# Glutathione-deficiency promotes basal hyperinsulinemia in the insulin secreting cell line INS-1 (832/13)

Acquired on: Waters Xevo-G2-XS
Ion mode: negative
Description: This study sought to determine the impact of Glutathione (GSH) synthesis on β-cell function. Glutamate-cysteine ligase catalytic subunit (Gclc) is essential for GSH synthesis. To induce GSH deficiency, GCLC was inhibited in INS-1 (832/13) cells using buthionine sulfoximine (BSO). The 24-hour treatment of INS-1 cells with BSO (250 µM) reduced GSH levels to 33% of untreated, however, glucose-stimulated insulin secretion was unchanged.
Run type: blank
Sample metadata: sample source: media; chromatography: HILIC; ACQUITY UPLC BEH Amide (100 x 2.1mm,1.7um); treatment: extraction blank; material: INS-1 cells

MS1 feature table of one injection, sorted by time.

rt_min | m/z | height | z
1.26 | 253.103 | 5.0e3 | -
1.26 | 283.084 | 3.2e3 | -
1.27 | 299.260 | 3.6e3 | 1
1.27 | 234.923 | 4.8e3 | -
1.28 | 248.579 | 5.1e3 | -
1.28 | 241.070 | 4.6e3 | -
1.28 | 278.937 | 4.1e3 | -
1.28 | 79.956 | 3.8e3 | -
1.28 | 209.128 | 3.6e3 | -
1.29 | 314.872 | 4.1e3 | -
1.29 | 158.938 | 4.0e3 | -
1.29 | 191.011 | 3.2e3 | -
1.29 | 167.106 | 5.4e3 | -
1.29 | 248.583 | 4.1e3 | -
1.30 | 255.084 | 3.1e3 | -
1.30 | 239.087 | 3.4e3 | -
1.32 | 115.032 | 6.9e3 | -
1.32 | 285.092 | 4.8e3 | -
1.32 | 177.090 | 3.1e3 | -
1.32 | 353.201 | 2.8e3 | -
1.33 | 234.920 | 4.6e3 | -
1.33 | 195.112 | 5.3e3 | -
1.34 | 217.106 | 9.1e3 | -
1.34 | 181.024 | 6.8e3 | -
1.34 | 241.070 | 4.4e3 | -
1.35 | 283.084 | 3.5e3 | -
1.35 | 221.031 | 3.2e3 | -
1.36 | 285.089 | 4.6e3 | -
1.36 | 255.088 | 3.2e3 | -
1.36 | 271.229 | 3.2e3 | -
1.36 | 234.923 | 4.9e3 | -
1.37 | 314.925 | 4.4e3 | -
1.38 | 269.246 | 4.6e3 | -
1.39 | 249.112 | 5.3e3 | -
1.39 | 247.119 | 5.3e3 | -
1.40 | 232.922 | 3.5e4 | -
1.42 | 355.048 | 3.3e3 | 1
1.43 | 181.061 | 7.8e3 | -
1.43 | 269.249 | 4.4e3 | 1
1.43 | 354.051 | 1.2e4 | -
1.43 | 209.153 | 9.5e3 | -
1.43 | 108.044 | 7.7e3 | -
1.44 | 253.142 | 5.6e3 | -
1.44 | 164.034 | 3.2e3 | -
1.45 | 256.237 | 2.5e4 | -
1.45 | 248.579 | 5.1e3 | -
1.46 | 183.063 | 4.7e3 | -
1.46 | 132.081 | 4.5e3 | -
1.46 | 269.246 | 4.4e3 | -
1.46 | 241.073 | 4.4e3 | -
1.46 | 136.039 | 8.0e3 | -
1.46 | 101.060 | 6.3e3 | -
1.47 | 315.254 | 1.9e4 | 1
1.47 | 375.029 | 5.5e3 | -
1.47 | 176.982 | 3.2e3 | -
1.47 | 338.237 | 3.0e3 | -
1.47 | 475.317 | 3.0e3 | 1
1.48 | 475.324 | 3.3e3 | -
1.49 | 248.973 | 1.3e4 | -
1.49 | 152.001 | 2.9e3 | -
1.49 | 179.996 | 3.3e3 | -
1.50 | 269.249 | 4.2e3 | -
1.50 | 283.084 | 4.0e3 | -
1.51 | 241.073 | 4.2e3 | -
1.52 | 242.101 | 3.0e3 | -
1.53 | 165.064 | 6.4e3 | -
1.53 | 156.011 | 4.6e3 | -
1.55 | 270.204 | 2.8e3 | -
1.56 | 249.077 | 2.9e3 | -
1.57 | 241.070 | 4.8e3 | -
1.57 | 185.038 | 2.9e3 | -
1.58 | 165.056 | 2.3e4 | -
1.58 | 215.075 | 2.8e3 | -
1.59 | 217.001 | 3.1e3 | -
1.59 | 145.085 | 3.1e3 | -
1.60 | 251.094 | 3.2e3 | -
1.61 | 157.086 | 3.0e4 | -
1.61 | 269.246 | 6.9e3 | -
1.61 | 369.300 | 5.5e3 | -
1.61 | 281.103 | 4.2e3 | -
1.61 | 181.024 | 6.9e3 | 1
1.61 | 150.054 | 4.3e3 | -
1.61 | 283.084 | 3.6e3 | -
1.62 | 126.054 | 7.2e3 | -
1.62 | 241.216 | 5.3e3 | -
1.62 | 221.028 | 4.4e3 | -
1.62 | 168.065 | 5.8e3 | -
1.63 | 265.146 | 8.8e3 | -
1.63 | 183.101 | 8.1e3 | -
1.63 | 161.045 | 5.2e3 | -
1.63 | 313.165 | 4.2e3 | -
1.63 | 253.217 | 3.4e3 | -
1.63 | 240.943 | 3.0e3 | -
1.63 | 342.997 | 3.0e3 | -
1.63 | 356.920 | 2.9e3 | -
1.63 | 333.206 | 2.7e4 | 1
1.63 | 187.133 | 7.5e3 | 1
1.63 | 336.908 | 6.5e3 | -
1.63 | 227.198 | 5.5e3 | -
1.63 | 156.943 | 5.2e3 | -
1.63 | 215.913 | 4.7e3 | -
1.63 | 255.903 | 3.7e3 | -
1.63 | 198.993 | 2.9e3 | -
1.64 | 257.960 | 8.0e3 | -
1.64 | 227.201 | 5.7e3 | -
1.64 | 292.890 | 1.3e4 | -
1.64 | 278.937 | 9.5e3 | -
1.64 | 134.045 | 4.2e3 | -
1.64 | 218.975 | 3.4e3 | -
1.64 | 360.878 | 3.1e3 | -
1.64 | 151.039 | 3.0e3 | -
1.64 | 169.086 | 3.0e3 | -
1.65 | 214.913 | 3.7e4 | -
1.65 | 254.905 | 2.9e4 | 1
1.65 | 314.926 | 1.6e4 | -
1.65 | 194.938 | 8.6e3 | -
1.65 | 176.928 | 6.3e3 | -
1.65 | 276.940 | 5.7e3 | -
1.65 | 274.879 | 5.4e3 | -
1.65 | 238.951 | 4.8e3 | -
1.65 | 355.283 | 4.4e3 | -
1.65 | 338.962 | 4.2e3 | -
1.65 | 191.071 | 3.0e3 | -
1.66 | 256.237 | 3.7e4 | -
1.66 | 233.923 | 2.2e4 | -
1.66 | 234.923 | 1.7e4 | -
1.66 | 132.995 | 1.3e4 | -
1.66 | 210.973 | 7.9e3 | -
1.66 | 258.958 | 5.6e3 | -
1.66 | 255.395 | 3.8e3 | -
1.66 | 136.936 | 3.6e3 | -
1.66 | 322.892 | 3.3e3 | -
1.66 | 332.881 | 3.2e3 | -
1.66 | 358.889 | 3.2e3 | -
1.66 | 247.119 | 1.2e4 | -
1.66 | 292.060 | 7.2e3 | -
1.66 | 155.945 | 6.6e3 | -
1.66 | 173.117 | 5.7e3 | -
1.66 | 237.090 | 5.5e3 | -
1.66 | 279.231 | 3.5e3 | -
1.67 | 300.910 | 7.5e3 | -
1.67 | 167.106 | 4.2e3 | -
1.67 | 316.923 | 4.1e3 | -
1.67 | 281.103 | 3.9e3 | -
1.67 | 287.993 | 3.2e3 | -
1.67 | 268.189 | 3.1e3 | -
1.67 | 135.970 | 4.5e3 | -
1.68 | 299.106 | 4.4e3 | -
1.70 | 341.270 | 1.9e4 | 1
1.71 | 241.070 | 6.0e3 | 2
1.71 | 235.118 | 5.5e3 | -
1.71 | 363.251 | 5.5e3 | 1
1.71 | 251.097 | 4.1e3 | -
1.71 | 221.031 | 3.3e3 | -
1.72 | 156.011 | 4.3e3 | -
1.72 | 324.178 | 4.1e3 | -
1.72 | 310.163 | 3.8e3 | -
1.72 | 159.064 | 3.0e3 | -
1.72 | 264.157 | 1.3e4 | -
1.72 | 265.149 | 8.1e3 | -
1.73 | 265.146 | 8.3e3 | -
1.73 | 215.075 | 3.0e3 | -
1.73 | 217.004 | 5.8e3 | -
1.73 | 215.072 | 2.9e3 | -
1.74 | 212.339 | 1.1e4 | -
1.74 | 212.223 | 3.5e4 | -
1.75 | 434.210 | 1.0e4 | 1
1.75 | 435.211 | 3.8e3 | 1
1.75 | 278.937 | 3.6e3 | -
1.78 | 114.934 | 3.2e3 | -
1.79 | 176.981 | 3.9e3 | -
1.82 | 265.149 | 7.6e3 | -
1.84 | 231.976 | 4.1e3 | -
1.84 | 215.075 | 3.0e3 | -
1.84 | 287.993 | 2.9e3 | -
1.85 | 203.030 | 2.1e4 | 1
1.85 | 235.121 | 3.6e3 | -
1.85 | 189.015 | 7.5e3 | -
1.85 | 265.146 | 7.0e3 | -
1.86 | 265.046 | 1.8e4 | 1
1.88 | 251.101 | 3.0e3 | -
1.88 | 263.036 | 3.3e3 | -
1.89 | 153.065 | 3.0e3 | -
1.91 | 265.146 | 6.6e3 | -
1.91 | 176.975 | 4.6e3 | -
1.92 | 399.248 | 2.9e3 | -
1.94 | 243.176 | 5.1e3 | -
1.95 | 285.092 | 3.1e3 | -
1.95 | 234.920 | 3.9e3 | -
1.95 | 215.072 | 2.8e3 | -
1.96 | 467.132 | 3.1e3 | 1
1.97 | 165.065 | 8.2e3 | -
1.98 | 222.974 | 3.7e3 | -
1.99 | 233.926 | 4.2e3 | -
1.99 | 281.103 | 2.9e3 | -
1.99 | 243.179 | 4.8e3 | -
2.00 | 231.122 | 2.0e4 | 1
2.00 | 256.958 | 1.4e4 | -
2.00 | 265.149 | 7.1e3 | -
2.00 | 222.977 | 3.8e3 | -
2.00 | 251.097 | 3.6e3 | -
2.00 | 265.146 | 6.3e3 | -
2.00 | 313.122 | 4.2e3 | -
2.00 | 221.028 | 4.2e3 | -
2.01 | 232.925 | 3.0e4 | -
2.01 | 231.976 | 4.9e3 | -
2.01 | 333.091 | 3.0e3 | -
2.02 | 214.071 | 2.5e4 | -
2.02 | 219.120 | 3.0e3 | -
2.03 | 165.072 | 1.1e4 | -
2.03 | 500.289 | 5.2e3 | 1
2.03 | 131.070 | 3.9e3 | -
2.05 | 333.206 | 3.7e3 | 1
2.06 | 265.046 | 1.1e4 | -
2.06 | 312.170 | 5.2e3 | -
2.07 | 137.082 | 5.3e3 | -
2.07 | 263.076 | 3.9e3 | -
2.07 | 215.078 | 3.3e3 | -
2.07 | 238.992 | 4.6e3 | -
2.07 | 299.006 | 3.3e3 | 1
2.08 | 146.964 | 3.2e3 | -
2.09 | 132.080 | 3.4e3 | -
2.09 | 237.990 | 3.4e3 | -
2.09 | 150.055 | 2.9e3 | -
2.10 | 215.075 | 3.7e3 | -
2.10 | 235.074 | 4.5e3 | -
2.11 | 176.979 | 5.9e3 | -
2.11 | 164.034 | 3.9e3 | -
2.11 | 221.031 | 4.2e3 | -
2.11 | 222.974 | 4.1e3 | -
2.12 | 228.159 | 1.0e4 | -
2.12 | 233.923 | 4.4e3 | -
2.12 | 231.979 | 4.8e3 | -
2.12 | 144.044 | 3.4e3 | -
2.13 | 221.028 | 4.0e3 | -
2.13 | 143.070 | 3.1e3 | -
2.13 | 276.940 | 3.0e3 | -
2.14 | 264.157 | 4.6e3 | -
2.15 | 204.049 | 2.0e4 | -
2.15 | 227.090 | 7.7e3 | -
2.15 | 173.117 | 6.4e3 | -
2.16 | 158.060 | 1.2e4 | -
2.16 | 276.065 | 7.6e3 | -
2.16 | 240.028 | 6.8e3 | -
2.16 | 255.088 | 5.7e3 | 1
2.16 | 237.090 | 5.3e3 | -
2.17 | 473.285 | 3.3e3 | 1
2.18 | 227.093 | 7.3e3 | -
2.18 | 391.285 | 2.8e4 | -
2.18 | 265.046 | 8.0e3 | -
2.18 | 369.301 | 3.1e3 | 1
2.20 | 392.288 | 7.1e3 | -
2.20 | 260.073 | 3.1e3 | -
2.20 | 238.989 | 4.8e3 | -
2.21 | 327.182 | 3.0e3 | -
2.23 | 234.923 | 5.6e3 | 1
2.23 | 222.977 | 5.1e3 | -
2.23 | 236.989 | 2.1e4 | -
2.23 | 93.033 | 3.2e3 | -
2.25 | 236.993 | 2.1e4 | -
2.25 | 147.065 | 1.2e4 | -
2.25 | 141.016 | 1.5e4 | -
2.25 | 221.031 | 5.2e3 | -
2.25 | 260.069 | 3.4e3 | -
2.25 | 244.138 | 3.2e3 | -
2.25 | 215.072 | 3.1e3 | -
2.26 | 278.937 | 4.0e3 | -
2.26 | 231.976 | 5.3e3 | -
2.27 | 276.940 | 4.0e3 | -
2.27 | 385.129 | 3.0e4 | 1
2.28 | 170.081 | 7.0e3 | -
2.28 | 407.110 | 5.5e3 | 1
2.29 | 176.978 | 7.7e3 | -
2.29 | 818.591 | 3.1e3 | 1
2.30 | 222.977 | 5.4e3 | -
2.30 | 744.557 | 3.6e3 | 1
2.31 | 307.112 | 8.1e3 | -
2.32 | 341.269 | 1.0e4 | 1
2.32 | 313.237 | 7.3e3 | -
2.32 | 278.937 | 4.8e3 | -
2.32 | 345.087 | 4.6e3 | -
2.32 | 349.085 | 3.5e3 | 1
2.32 | 363.252 | 3.1e3 | 1
2.32 | 265.049 | 2.0e4 | 1
2.32 | 238.989 | 5.2e3 | -
2.32 | 237.990 | 4.9e3 | -
2.32 | 261.028 | 3.6e3 | -
2.33 | 231.122 | 1.4e4 | 1
2.34 | 278.941 | 4.2e3 | -
2.34 | 143.070 | 3.1e3 | -
2.34 | 176.974 | 8.2e3 | -
2.34 | 262.088 | 8.1e3 | -
2.35 | 187.008 | 1.1e4 | 1
2.35 | 345.087 | 4.6e3 | -
2.35 | 215.075 | 3.0e3 | -
2.35 | 122.070 | 2.9e3 | -
2.36 | 256.962 | 1.8e4 | -
2.36 | 276.944 | 4.8e3 | -
2.37 | 217.004 | 1.8e4 | -
2.37 | 142.049 | 9.6e3 | -
2.37 | 176.978 | 8.7e3 | -
2.37 | 234.923 | 5.2e3 | -
2.37 | 98.060 | 4.7e3 | -
2.37 | 257.960 | 3.5e3 | -
2.38 | 242.104 | 3.9e3 | -
2.40 | 176.974 | 8.6e3 | -
2.41 | 228.159 | 6.8e3 | -
2.41 | 221.031 | 5.6e3 | -
2.42 | 236.989 | 2.5e4 | -
2.42 | 222.974 | 6.2e3 | 1
2.43 | 256.233 | 8.0e3 | -
2.44 | 254.905 | 1.1e4 | -
2.44 | 233.923 | 6.0e3 | -
2.44 | 218.975 | 3.1e3 | -
2.44 | 215.075 | 3.0e3 | -
2.44 | 267.063 | 4.4e3 | -
2.44 | 242.101 | 3.9e3 | -
2.44 | 134.960 | 3.8e3 | -
2.45 | 127.000 | 3.1e3 | -
2.45 | 234.923 | 5.9e3 | -
2.47 | 202.026 | 8.7e3 | -
2.48 | 256.958 | 1.9e4 | -
2.48 | 176.976 | 9.4e3 | -
2.48 | 173.957 | 7.1e3 | -
2.48 | 261.028 | 4.0e3 | -
2.48 | 246.981 | 2.9e3 | -
2.48 | 76.969 | 3.0e4 | -
2.48 | 346.973 | 3.0e3 | -
2.49 | 217.001 | 1.9e4 | 1
2.49 | 221.028 | 5.6e3 | -
2.49 | 276.940 | 4.5e3 | -
2.49 | 178.982 | 1.1e4 | -
2.50 | 174.954 | 5.7e3 | -
2.50 | 222.974 | 5.6e3 | -
2.50 | 237.993 | 5.4e3 | -
2.50 | 162.959 | 4.0e3 | -
2.51 | 159.101 | 6.6e3 | -
2.51 | 238.989 | 5.4e3 | -
2.51 | 204.970 | 3.7e3 | -
2.52 | 251.088 | 1.4e4 | -
2.52 | 197.994 | 4.6e3 | -
2.52 | 250.083 | 3.1e3 | -
2.52 | 222.977 | 6.0e3 | -
2.52 | 231.976 | 4.0e3 | -
2.52 | 210.053 | 3.7e3 | -
2.52 | 260.069 | 3.1e3 | -
2.53 | 210.058 | 3.4e3 | -
2.53 | 129.054 | 3.3e3 | -
2.53 | 209.044 | 1.5e4 | -
2.53 | 267.063 | 7.6e3 | -
2.53 | 334.094 | 4.7e3 | -
2.53 | 115.032 | 4.3e3 | -
2.53 | 194.048 | 3.3e3 | -
2.53 | 257.960 | 3.1e3 | -
2.53 | 136.936 | 2.9e3 | -
2.53 | 276.065 | 2.9e3 | -
2.54 | 196.993 | 3.6e4 | -
2.54 | 252.091 | 3.4e4 | -
2.54 | 155.946 | 6.6e3 | -
2.54 | 95.978 | 4.8e3 | -
2.54 | 208.080 | 2.9e3 | -
2.55 | 329.074 | 4.5e3 | -
2.55 | 184.009 | 3.3e3 | -
2.56 | 96.958 | 3.9e3 | -
2.56 | 176.973 | 8.4e3 | -
2.58 | 288.070 | 1.6e4 | -
2.58 | 139.063 | 7.9e3 | -
2.58 | 287.066 | 7.8e3 | -
2.58 | 289.061 | 2.9e3 | -
2.58 | 288.066 | 1.5e4 | -
2.58 | 290.064 | 5.3e3 | -
2.59 | 209.946 | 5.0e3 | -
2.60 | 268.799 | 1.6e4 | -
2.60 | 270.797 | 9.2e3 | -
2.60 | 266.802 | 8.9e3 | -
2.60 | 184.927 | 5.9e3 | -
2.60 | 210.841 | 4.8e3 | -
2.60 | 208.844 | 4.0e3 | -
2.60 | 152.936 | 3.2e3 | -
2.60 | 182.929 | 1.2e4 | -
2.61 | 248.079 | 1.1e4 | -
2.61 | 134.045 | 7.6e3 | -
2.61 | 227.093 | 1.3e4 | 1
2.61 | 144.869 | 8.1e3 | -
2.61 | 119.043 | 6.6e3 | -
2.61 | 687.543 | 5.3e3 | 1
2.61 | 540.185 | 4.2e3 | -
2.61 | 119.975 | 3.2e3 | -
2.61 | 229.134 | 3.2e3 | -
2.62 | 307.112 | 2.1e4 | -
2.62 | 398.103 | 2.1e4 | -
2.62 | 155.911 | 2.0e4 | 1
2.62 | 248.973 | 1.4e4 | -
2.62 | 227.090 | 1.2e4 | 1
2.62 | 146.865 | 8.3e3 | -
2.62 | 735.523 | 5.9e3 | 1
2.62 | 342.079 | 4.8e3 | -
2.62 | 346.065 | 4.8e3 | -
2.62 | 510.113 | 4.6e3 | -
2.62 | 508.101 | 3.0e3 | -
